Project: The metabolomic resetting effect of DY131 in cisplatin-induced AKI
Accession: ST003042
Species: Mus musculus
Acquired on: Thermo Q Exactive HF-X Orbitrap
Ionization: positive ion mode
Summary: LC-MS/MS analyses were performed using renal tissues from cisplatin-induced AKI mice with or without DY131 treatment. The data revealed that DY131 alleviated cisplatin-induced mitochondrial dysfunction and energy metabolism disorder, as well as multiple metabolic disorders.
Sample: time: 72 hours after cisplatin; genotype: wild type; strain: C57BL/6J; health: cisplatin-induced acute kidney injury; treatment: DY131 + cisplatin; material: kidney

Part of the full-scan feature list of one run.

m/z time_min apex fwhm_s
128.1 3.58 4.0e6 7
480.3 3.58 4.0e6 4
625.5 3.58 2.1e6 5
651.5 3.58 1.3e6 4
928.6 3.58 4.9e5 4
627.5 3.59 7.5e6 4
904.6 3.59 2.3e6 4
887.6 3.59 1.2e6 4
902.6 3.59 7.0e5 4
520.3 3.61 1.9e7 5
599.5 3.61 2.0e6 5
623.5 3.61 1.4e6 5
466.3 3.61 8.6e5 5
876.6 3.61 6.1e5 4
552.4 3.61 4.7e5 4
496.3 3.62 2.8e7 5
502.3 3.62 4.8e6 5
464.3 3.62 2.5e6 5
361.3 3.62 1.5e6 5
385.3 3.62 5.8e5 5
259.1 3.62 5.0e5 5
524.4 3.64 5.7e7 3
538.4 3.64 9.6e5 4
836.5 3.64 9.3e5 6
550.4 3.64 8.5e5 4
603.5 3.64 6.2e5 8
462.3 3.64 5.9e5 5
812.5 3.65 4.4e6 7
438.3 3.65 3.2e6 4
548.4 3.65 4.0e5 5
784.5 3.67 1.8e6 6
546.4 3.67 8.9e5 5
810.5 3.67 7.9e5 7
808.5 3.67 5.5e5 6
522.4 3.68 1.9e7 4
510.4 3.68 2.8e6 4
1019.7 3.68 5.6e5 4
575.5 3.68 4.7e5 8
520.3 3.70 1.0e7 4
444.4 3.70 6.1e5 4
496.3 3.71 1.7e8 5
991.7 3.71 2.9e6 4
442.4 3.71 1.6e6 4
788.5 3.71 8.0e5 6
104.1 3.71 6.1e5 11
508.4 3.73 4.5e6 4
518.3 3.73 1.8e6 5
534.3 3.73 7.3e5 5
502.3 3.74 1.7e6 5
494.3 3.74 1.3e6 5
440.3 3.74 1.3e6 4
628.9 3.74 6.3e5 11
146.1 3.76 1.0e6 4
628.4 3.76 7.3e5 13
506.4 3.76 6.7e5 3
214.1 3.76 4.8e5 4
341.3 3.76 4.6e5 5
482.4 3.78 4.6e7 4
480.3 3.78 5.9e6 5
416.3 3.78 1.5e6 4
216.1 3.78 9.9e5 4
504.3 3.78 8.5e5 3
414.3 3.78 7.0e5 5
606.4 3.78 4.6e5 15
339.3 3.78 3.9e5 5
454.3 3.79 3.2e6 3
650.4 3.79 9.5e5 11
650.9 3.79 6.4e5 11
478.3 3.79 6.0e5 5
468.3 3.81 1.3e6 4
313.3 3.81 4.5e5 5
466.3 3.82 2.9e6 5
672.4 3.82 1.2e6 13
672.9 3.82 8.3e5 12
136.1 3.85 8.2e6 9
440.3 3.85 4.6e6 3
694.9 3.87 1.1e6 15
111.1 3.87 1.1e6 11
248.2 3.87 1.1e6 4
526.4 3.88 3.6e6 4
694.4 3.88 1.6e6 15
155.1 3.88 1.0e6 17
175.1 3.88 5.6e5 4
275.1 3.90 8.4e5 6
716.9 3.91 1.4e6 13
540.3 3.91 5.3e5 5
716.4 3.93 1.9e6 14
537.2 3.94 1.5e7 3
116.1 3.94 4.6e5 5
137.0 3.96 3.2e8 5
269.1 3.96 5.3e7 5
178.1 3.96 2.5e6 5
110.0 3.96 1.3e6 5
327.1 3.96 5.0e5 4
119.0 3.96 4.4e5 5
404.1 3.97 7.9e5 8
136.6 3.97 5.8e5 7
137.5 3.97 5.8e5 5
512.3 3.97 4.6e5 5
484.3 3.97 4.4e5 3
738.4 3.99 2.4e6 11
761.0 3.99 2.1e6 9
738.9 3.99 2.0e6 11
380.1 3.99 6.5e5 7
298.1 3.99 4.1e5 51
782.5 4.00 2.6e6 8
760.5 4.00 2.6e6 9
559.1 4.00 7.6e5 8
804.5 4.02 2.2e6 8
783.0 4.02 2.1e6 7
805.0 4.02 1.8e6 9
826.5 4.02 1.6e6 10
827.0 4.02 1.2e6 10
141.1 4.02 1.1e6 20
240.1 4.02 9.7e5 5
542.7 4.02 5.4e5 10
307.0 4.03 1.9e6 15
542.3 4.03 7.4e5 9
332.1 4.03 4.4e5 15
527.7 4.03 4.3e5 14
291.1 4.05 1.9e6 15
158.1 4.06 1.2e6 7
557.3 4.06 7.5e5 14
848.5 4.08 1.0e6 12
571.7 4.08 9.5e5 15
557.0 4.08 8.3e5 15
849.0 4.08 8.0e5 11
572.0 4.08 7.2e5 16
572.4 4.08 4.4e5 14
586.4 4.09 8.1e5 16
870.5 4.09 5.8e5 16
871.0 4.09 5.7e5 15
806.6 4.13 5.2e5 4
892.5 4.13 4.6e5 15
792.6 4.13 4.2e5 6
146.0 4.14 2.9e6 9
556.4 4.14 8.9e5 3
586.7 4.14 7.0e5 16
601.0 4.16 6.5e5 15
601.4 4.16 5.8e5 15
615.7 4.17 5.9e5 14
630.4 4.17 4.9e5 14
616.0 4.17 4.8e5 13
260.2 4.19 4.5e5 4
152.1 4.20 3.6e6 5
220.1 4.20 8.9e5 4
174.0 4.20 4.9e5 5
158.1 4.22 1.7e6 6
158.1 4.26 1.8e6 6
134.0 4.28 6.8e5 12
144.1 4.34 1.6e6 29
112.1 4.36 8.1e6 21
244.1 4.36 1.1e6 5
546.3 4.36 8.1e5 6
160.1 4.36 5.8e5 5
355.1 4.36 4.0e5 5
361.3 4.40 2.1e6 5
188.1 4.40 9.4e5 4
126.1 4.40 6.7e5 5
122.1 4.42 6.7e5 20
196.0 4.43 4.2e5 32
127.1 4.45 7.5e6 9
526.3 4.47 1.2e6 5
246.2 4.47 1.1e6 5
99.1 4.48 9.5e5 23
104.1 4.53 6.3e5 3
583.3 4.54 7.5e5 4
341.3 4.54 6.4e5 5
601.3 4.54 5.0e5 4
302.2 4.59 5.4e5 5
90.1 4.62 4.4e5 7
89.0 4.64 2.3e6 11
232.2 4.70 5.2e6 4
752.8 4.70 4.0e5 14
166.1 4.73 2.8e7 6
120.1 4.73 1.6e7 6
103.1 4.73 1.5e6 6
144.1 4.73 4.5e5 6
796.8 4.75 4.4e5 11
811.5 4.75 4.3e5 11
152.1 4.76 1.8e7 4
284.1 4.76 9.4e6 4
188.1 4.76 3.0e6 4
205.1 4.76 2.6e6 4
322.1 4.76 5.3e5 5
193.0 4.76 4.9e5 18
104.1 4.78 3.3e7 4
306.1 4.78 7.1e5 5
132.1 4.79 3.4e7 5
86.1 4.79 5.5e6 5
135.1 4.81 1.3e6 6
173.1 4.81 4.6e5 6
104.1 4.84 4.9e8 7
207.2 4.84 8.0e6 5
104.4 4.84 1.8e6 8
221.2 4.88 1.7e7 5
220.1 4.88 4.9e5 7
118.1 4.90 8.5e7 5
235.2 4.90 2.0e6 4
140.1 4.90 8.7e5 5
156.0 4.90 4.8e5 5
132.1 4.99 2.3e7 6
86.1 4.99 6.1e6 6
183.1 5.04 6.7e5 5
218.1 5.05 4.0e6 4
165.1 5.05 1.3e6 24
282.1 5.07 2.5e6 5
181.0 5.08 4.8e6 24
130.1 5.08 2.2e6 15
222.1 5.08 1.5e6 23
136.1 5.12 1.6e6 13
99.1 5.12 5.6e5 20
206.1 5.13 3.9e5 23
150.1 5.15 1.1e7 6
133.0 5.15 2.1e6 6
102.1 5.21 8.0e6 3
120.1 5.24 8.5e7 8
162.1 5.24 3.3e6 8
119.1 5.24 1.3e6 6
176.2 5.27 5.7e5 5
414.0 5.27 4.3e5 10
126.0 5.29 2.9e8 4
167.0 5.29 2.8e7 4
251.0 5.29 2.3e7 4
137.1 5.29 1.3e7 5
143.0 5.29 5.6e6 5
501.1 5.29 4.8e6 4
626.1 5.29 4.0e6 4
108.0 5.29 2.2e6 4
376.1 5.29 2.2e6 4
751.1 5.29 1.3e6 4
876.1 5.29 1.2e6 4
125.6 5.29 9.4e5 6
276.1 5.29 6.4e5 5
246.0 5.29 5.6e5 6
518.1 5.29 5.3e5 3
1001.1 5.29 4.9e5 4
878.1 5.29 4.4e5 4
753.1 5.29 4.2e5 4
113.0 5.30 5.4e5 4
187.0 5.30 5.1e5 4
395.0 5.34 4.7e5 8
212.1 5.38 9.3e5 4
118.1 5.39 2.0e7 6
229.2 5.39 2.8e6 4
203.1 5.39 1.8e6 4
244.1 5.39 5.5e5 4
276.2 5.39 5.4e5 4
72.1 5.39 4.7e5 5
141.1 5.42 3.5e6 5
95.1 5.42 4.9e5 5
182.1 5.44 7.3e6 5
136.1 5.44 1.8e6 14
85.0 5.44 5.3e5 6
204.1 5.45 5.4e7 4
262.2 5.45 1.7e6 4
241.2 5.45 6.4e5 4
188.1 5.48 6.8e5 9
184.1 5.50 6.1e5 6
116.1 5.51 5.5e7 5
192.0 5.54 5.0e6 4
194.0 5.54 5.8e5 5
290.0 5.56 4.5e5 4
84.9 5.57 3.1e6 5
86.9 5.57 1.2e6 6
182.9 5.59 4.9e5 5
136.9 5.61 9.5e7 5
234.9 5.61 5.2e7 5
332.9 5.61 4.1e7 5
528.8 5.61 8.3e6 5
430.9 5.61 8.3e6 5
626.8 5.61 7.4e6 5
530.8 5.61 3.4e6 5
432.9 5.61 3.0e6 5
822.8 5.61 1.4e6 5
726.8 5.61 1.3e6 5
666.8 5.61 1.0e6 5
920.7 5.61 9.3e5 5
862.7 5.61 7.6e5 5
470.8 5.61 7.5e5 6
238.9 5.61 7.3e5 5
766.7 5.61 5.6e5 5
374.8 5.61 4.5e5 6
962.7 5.61 4.1e5 5
192.9 5.61 4.1e5 7
176.9 5.62 1.7e7 8
628.8 5.62 4.0e6 5
724.8 5.62 2.1e6 5
290.9 5.62 1.9e6 6
372.8 5.62 1.4e6 6
336.9 5.62 1.3e6 5
764.7 5.62 1.1e6 5
824.8 5.62 1.0e6 5
292.9 5.62 6.8e5 6
668.8 5.62 6.8e5 5
922.7 5.62 6.3e5 4
568.8 5.62 5.0e5 6
960.7 5.62 5.0e5 5
864.7 5.62 4.7e5 5
80.0 5.62 4.4e5 7
1018.7 5.62 4.2e5 5
94.9 5.64 6.3e6 9
96.9 5.65 9.1e5 9
102.1 5.68 1.0e6 14
286.1 5.68 1.0e6 5
248.1 5.71 1.7e7 4
120.1 5.71 6.1e6 12
222.1 5.71 4.1e5 30
181.0 5.73 1.3e6 29
218.1 5.74 2.8e6 4
130.1 5.76 1.1e6 29
204.1 5.76 8.7e5 7
205.1 5.82 3.8e6 4
230.1 5.82 7.2e5 5
151.1 5.85 3.5e6 4
76.1 5.85 3.3e6 5
85.1 5.87 2.6e6 5
160.2 5.87 1.2e6 3
245.1 5.90 3.7e6 5
283.1 5.90 1.2e6 5
184.1 5.90 1.0e6 5
201.1 5.90 5.5e5 5
187.1 5.93 1.1e6 4
126.1 5.95 2.5e6 8
132.1 5.95 6.6e5 6
109.1 5.95 6.3e5 8
148.0 5.95 5.8e5 13
129.1 6.01 5.7e5 6
110.0 6.06 3.0e6 4
198.1 6.06 1.3e6 4
103.1 6.06 5.0e5 6
174.1 6.08 7.4e5 12
260.1 6.09 1.1e6 4
469.1 6.09 5.3e5 4
192.1 6.11 1.1e6 6
99.1 6.11 3.9e5 28
265.1 6.13 3.5e6 6
122.1 6.13 1.9e6 6
247.1 6.13 1.8e6 3
144.0 6.13 7.3e5 6
132.1 6.16 1.7e8 5
114.1 6.16 1.1e6 6
154.1 6.17 5.3e7 4
176.0 6.17 3.4e7 4
136.0 6.17 2.0e7 4
258.0 6.17 4.9e6 4
307.1 6.17 2.0e6 3
216.0 6.17 1.6e6 4
217.1 6.17 1.4e6 4
170.0 6.17 1.2e6 5
298.0 6.17 1.0e6 6
195.1 6.17 8.6e5 3
446.0 6.17 6.4e5 5
282.0 6.17 6.1e5 3
322.0 6.17 4.1e5 4
105.0 6.19 5.9e7 4
269.0 6.19 5.6e7 4
187.0 6.19 4.8e7 4
146.0 6.19 1.2e7 4
351.0 6.19 1.2e7 4
293.0 6.19 8.0e6 4
433.0 6.19 8.0e6 4
227.0 6.19 7.4e6 4
515.0 6.19 5.1e6 4
375.0 6.19 3.7e6 4
539.0 6.19 2.7e6 3
457.0 6.19 2.1e6 4
333.0 6.19 1.2e6 4
679.0 6.19 1.0e6 4
703.0 6.19 9.5e5 4
129.0 6.20 2.9e7 5
250.9 6.20 2.1e6 5
266.1 6.20 2.0e6 5
200.1 6.20 1.6e6 3
316.9 6.20 1.1e6 6
480.9 6.20 9.5e5 4
398.9 6.20 9.0e5 4
562.9 6.20 7.8e5 4
415.0 6.20 5.7e5 4
211.0 6.20 5.2e5 4
497.0 6.20 5.0e5 4
184.1 6.22 2.5e7 4
234.9 6.22 8.7e5 6
274.9 6.22 6.5e5 4
168.9 6.22 5.7e5 6
103.0 6.23 4.1e5 5
162.1 6.25 1.4e8 6
102.1 6.25 6.8e5 7
118.1 6.26 3.1e6 5
120.1 6.28 3.3e6 11
132.1 6.29 1.2e7 8
181.0 6.29 7.8e5 100
125.1 6.31 5.3e5 7
146.1 6.32 1.5e6 6
144.1 6.32 1.1e6 5
129.1 6.37 3.3e6 4
117.1 6.40 2.2e7 4
99.1 6.40 3.0e6 4
174.1 6.40 7.9e5 22
244.1 6.40 4.4e5 4
